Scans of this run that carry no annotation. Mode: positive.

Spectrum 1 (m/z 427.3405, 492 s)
m/z | Rel. Int.
--- | ---
425.372 | 999
409.328 | 255
409.293 | 251
407.366 | 366
268.268 | 223
267.277 | 325
245.232 | 193
245.203 | 229
231.213 | 216
205.191 | 332
203.181 | 248
191.174 | 286
189.163 | 234
175.105 | 204
161.131 | 240
143.069 | 610
125.057 | 515
95.091 | 195

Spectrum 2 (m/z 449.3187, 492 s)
m/z | Rel. Int.
--- | ---
449.325 | 999
447.388 | 69
447.333 | 178
431.344 | 51
429.377 | 51
410.345 | 73
405.255 | 52
331.134 | 52
323.144 | 71
308.245 | 49
304.234 | 66
265.262 | 72
255.194 | 82
239.133 | 79
235.241 | 69
171.109 | 76
166.149 | 78
151.106 | 75

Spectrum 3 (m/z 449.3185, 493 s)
m/z | Rel. Int.
--- | ---
449.322 | 999
447.331 | 268
447.261 | 105
446.362 | 146
446.333 | 96
434.367 | 129
429.316 | 189
411.372 | 204
370.295 | 72
317.271 | 77
279.230 | 48
273.150 | 65
163.078 | 77
161.094 | 146

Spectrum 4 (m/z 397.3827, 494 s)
m/z | Rel. Int.
--- | ---
397.381 | 999
395.354 | 146
363.326 | 110
299.271 | 121
265.249 | 180
261.255 | 146
241.188 | 113
239.211 | 160
229.201 | 152
215.183 | 374
182.108 | 113
176.154 | 110
161.136 | 115
159.111 | 101
147.119 | 402
133.098 | 121
111.118 | 186
110.093 | 191

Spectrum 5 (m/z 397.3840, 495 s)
m/z | Rel. Int.
--- | ---
397.383 | 999
379.313 | 125
363.286 | 88
361.289 | 98
354.194 | 90
287.270 | 117
263.233 | 95
248.257 | 86
247.230 | 135
206.193 | 95
203.153 | 102
201.101 | 100
189.157 | 105
187.148 | 85
179.176 | 90
152.148 | 93
141.156 | 88
95.088 | 119

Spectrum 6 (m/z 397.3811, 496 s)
m/z | Rel. Int.
--- | ---
395.376 | 979
395.337 | 999
382.326 | 553
377.337 | 688
367.699 | 514
316.297 | 718
275.267 | 514
261.256 | 669
257.223 | 504
199.145 | 543
187.128 | 591
174.115 | 514
161.135 | 921
151.114 | 669
119.077 | 650
97.055 | 494
93.073 | 660
81.073 | 698

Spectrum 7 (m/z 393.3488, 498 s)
m/z | Rel. Int.
--- | ---
393.347 | 999
377.333 | 287
333.356 | 180
301.281 | 183
295.223 | 180
268.193 | 149
253.193 | 290
161.123 | 180
147.118 | 162
139.158 | 173
139.138 | 166
133.100 | 353
109.104 | 221
109.067 | 207
105.072 | 180
97.104 | 194
83.090 | 311
83.045 | 218

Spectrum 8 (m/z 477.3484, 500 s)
m/z | Rel. Int.
--- | ---
477.355 | 999
475.424 | 39
475.331 | 39
475.298 | 43
458.347 | 31
455.356 | 38
416.348 | 63
383.305 | 33
381.294 | 55
352.244 | 32
329.220 | 58
307.258 | 34
279.228 | 27
231.219 | 38
227.132 | 31
197.086 | 27
178.102 | 52
95.091 | 39

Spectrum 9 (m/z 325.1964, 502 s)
m/z | Rel. Int.
--- | ---
325.195 | 999
323.311 | 68
307.306 | 98
285.289 | 104
269.128 | 51
265.298 | 62
256.231 | 51
251.124 | 83
237.216 | 161
220.219 | 106
209.178 | 110
201.160 | 66
199.164 | 117
177.165 | 91
135.120 | 153
121.099 | 112
95.090 | 76
95.059 | 78

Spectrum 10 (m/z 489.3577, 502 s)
m/z | Rel. Int.
--- | ---
487.374 | 144
487.329 | 328
450.354 | 132
399.212 | 147
393.202 | 187
367.322 | 118
339.356 | 127
251.124 | 127
233.109 | 999
233.073 | 236
226.904 | 121
224.045 | 150
223.163 | 118
215.194 | 130
206.153 | 130
189.083 | 135
165.118 | 305
159.120 | 164

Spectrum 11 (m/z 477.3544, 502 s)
m/z | Rel. Int.
--- | ---
477.350 | 999
475.365 | 50
461.442 | 58
461.367 | 62
459.341 | 42
416.326 | 47
402.310 | 69
363.147 | 81
340.277 | 56
335.292 | 53
281.183 | 53
255.213 | 45
219.166 | 51
213.068 | 71
191.146 | 64
177.086 | 43
151.094 | 58
95.047 | 68

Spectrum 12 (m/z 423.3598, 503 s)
m/z | Rel. Int.
--- | ---
339.263 | 289
328.261 | 356
327.266 | 999
285.217 | 164
245.226 | 236
231.206 | 151
219.171 | 373
219.157 | 314
217.193 | 427
205.194 | 241
201.165 | 213
187.152 | 133
180.984 | 287
175.143 | 217
163.092 | 136
161.137 | 223
121.101 | 114
109.104 | 407

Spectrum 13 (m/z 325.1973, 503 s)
m/z | Rel. Int.
--- | ---
325.197 | 999
323.296 | 64
280.185 | 32
260.984 | 30
255.212 | 32
239.856 | 39
173.129 | 70
137.131 | 69
109.106 | 69

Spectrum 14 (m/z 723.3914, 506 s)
m/z | Rel. Int.
--- | ---
723.385 | 999
721.477 | 23
721.430 | 59
668.350 | 42
667.326 | 107
667.266 | 36
665.348 | 20
612.251 | 26
612.205 | 32
611.268 | 132
593.267 | 24
556.204 | 20
555.215 | 37
521.264 | 55
499.151 | 35
499.127 | 25
465.210 | 24
443.085 | 19

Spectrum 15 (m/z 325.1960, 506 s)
m/z | Rel. Int.
--- | ---
325.193 | 999
308.228 | 86
269.129 | 82
269.095 | 46
169.090 | 68
125.132 | 126
113.132 | 84
113.101 | 106
97.030 | 88

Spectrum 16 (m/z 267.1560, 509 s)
m/z | Rel. Int.
--- | ---
267.154 | 999
265.242 | 134
249.179 | 112
249.113 | 109
231.137 | 103
207.148 | 134
170.072 | 142
97.104 | 176

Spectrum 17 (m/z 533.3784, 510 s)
m/z | Rel. Int.
--- | ---
533.372 | 999
531.382 | 52
531.356 | 44
512.465 | 37
394.305 | 43
389.341 | 35
368.185 | 44
361.326 | 42
361.202 | 35
305.122 | 48
277.142 | 55
266.265 | 35
239.248 | 80
195.134 | 66
183.125 | 43
133.087 | 74
121.103 | 74
99.042 | 47

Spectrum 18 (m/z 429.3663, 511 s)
m/z | Rel. Int.
--- | ---
429.366 | 999
427.343 | 75
411.372 | 188
411.337 | 219
411.177 | 74
393.331 | 88
383.347 | 79
331.297 | 99
313.241 | 105
271.193 | 75
238.172 | 83
229.134 | 75
211.148 | 76
193.117 | 103
189.146 | 85
175.117 | 150
163.122 | 118
136.079 | 75

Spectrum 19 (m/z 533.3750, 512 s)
m/z | Rel. Int.
--- | ---
533.378 | 999
531.377 | 58
530.344 | 41
523.414 | 36
399.293 | 39
333.158 | 31
312.287 | 49
303.196 | 44
281.174 | 28
244.174 | 31
225.082 | 30
188.150 | 41
185.133 | 37
183.203 | 32
177.089 | 32
157.116 | 32
115.078 | 33
97.099 | 30

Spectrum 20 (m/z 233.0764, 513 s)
m/z | Rel. Int.
--- | ---
233.079 | 999
205.090 | 102
173.088 | 68
98.057 | 84

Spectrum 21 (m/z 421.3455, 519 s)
m/z | Rel. Int.
--- | ---
419.261 | 64
403.341 | 74
349.171 | 83
293.229 | 63
293.095 | 67
267.215 | 62
237.053 | 71
231.174 | 95
218.162 | 173
217.157 | 999
213.163 | 65
199.129 | 62
191.180 | 109
189.140 | 73
180.989 | 176
173.132 | 160
95.086 | 111
90.056 | 67

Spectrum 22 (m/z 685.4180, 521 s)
m/z | Rel. Int.
--- | ---
683.464 | 384
681.524 | 337
650.567 | 337
552.302 | 321
533.448 | 315
483.358 | 379
441.220 | 352
427.222 | 352
413.268 | 389
403.218 | 526
248.992 | 379
234.166 | 310
226.132 | 326
190.220 | 363
175.135 | 999
173.111 | 326
117.073 | 337
115.065 | 342

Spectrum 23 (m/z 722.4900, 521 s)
m/z | Rel. Int.
--- | ---
685.430 | 235
665.464 | 74
665.446 | 63
664.450 | 306
663.447 | 999
608.400 | 167
607.385 | 311
607.337 | 88
552.322 | 94
551.324 | 344
496.269 | 169
495.263 | 543
495.180 | 85
440.201 | 222
439.200 | 378
383.136 | 303
327.072 | 245
251.037 | 71

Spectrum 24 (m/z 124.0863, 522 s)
m/z | Rel. Int.
--- | ---
124.140 | 17
124.123 | 28
124.087 | 999
124.053 | 109
123.080 | 53

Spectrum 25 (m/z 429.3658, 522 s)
m/z | Rel. Int.
--- | ---
427.355 | 999
427.300 | 194
413.387 | 267
411.322 | 315
410.359 | 233
409.348 | 851
393.346 | 291
371.307 | 224
271.212 | 203
271.183 | 327
249.168 | 318
247.255 | 194
173.106 | 248
157.099 | 218
147.054 | 212
125.058 | 218
109.104 | 218
96.091 | 327

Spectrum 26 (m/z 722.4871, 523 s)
m/z | Rel. Int.
--- | ---
685.439 | 156
685.398 | 142
665.441 | 71
664.447 | 400
664.376 | 91
663.443 | 999
608.390 | 103
607.391 | 312
552.332 | 164
552.280 | 73
551.321 | 339
496.266 | 151
495.262 | 372
440.184 | 56
439.197 | 304
384.147 | 63
383.135 | 208
327.074 | 122

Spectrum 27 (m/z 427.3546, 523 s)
m/z | Rel. Int.
--- | ---
427.351 | 999
425.380 | 278
411.353 | 747
411.275 | 261
409.344 | 656
351.283 | 304
311.313 | 274
271.198 | 265
264.209 | 269
231.216 | 560
223.165 | 265
217.186 | 334
209.150 | 369
173.097 | 365
151.115 | 321
141.094 | 261
135.118 | 365
111.114 | 543

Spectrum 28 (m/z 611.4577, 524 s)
m/z | Rel. Int.
--- | ---
611.459 | 48
609.452 | 60
441.316 | 48
425.380 | 96
424.368 | 277
423.357 | 999
423.274 | 63
411.272 | 54
406.345 | 49
396.183 | 51
339.260 | 68
299.223 | 47
295.246 | 82
295.190 | 106
285.265 | 54
257.214 | 53
217.145 | 79
111.085 | 59

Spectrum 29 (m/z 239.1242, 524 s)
m/z | Rel. Int.
--- | ---
163.188 | 32
163.074 | 999
163.048 | 192
118.091 | 147
117.090 | 230
111.078 | 105
105.034 | 133

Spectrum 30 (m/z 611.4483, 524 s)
m/z | Rel. Int.
--- | ---
609.482 | 213
609.433 | 101
424.369 | 301
423.354 | 999
405.318 | 125
355.308 | 103
332.274 | 90
296.190 | 125
295.186 | 137
295.109 | 110
285.230 | 123
281.163 | 107
277.154 | 90
183.103 | 122
176.129 | 95
173.141 | 137
173.116 | 113
117.091 | 113

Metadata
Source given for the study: environmental samples
MS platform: maXis
Sample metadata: material: soil swab near human cadaver; treatment: cadaver decomposition; setting: temperate forest facility; method: reverse phase C18, positive ESI, maXis II
Data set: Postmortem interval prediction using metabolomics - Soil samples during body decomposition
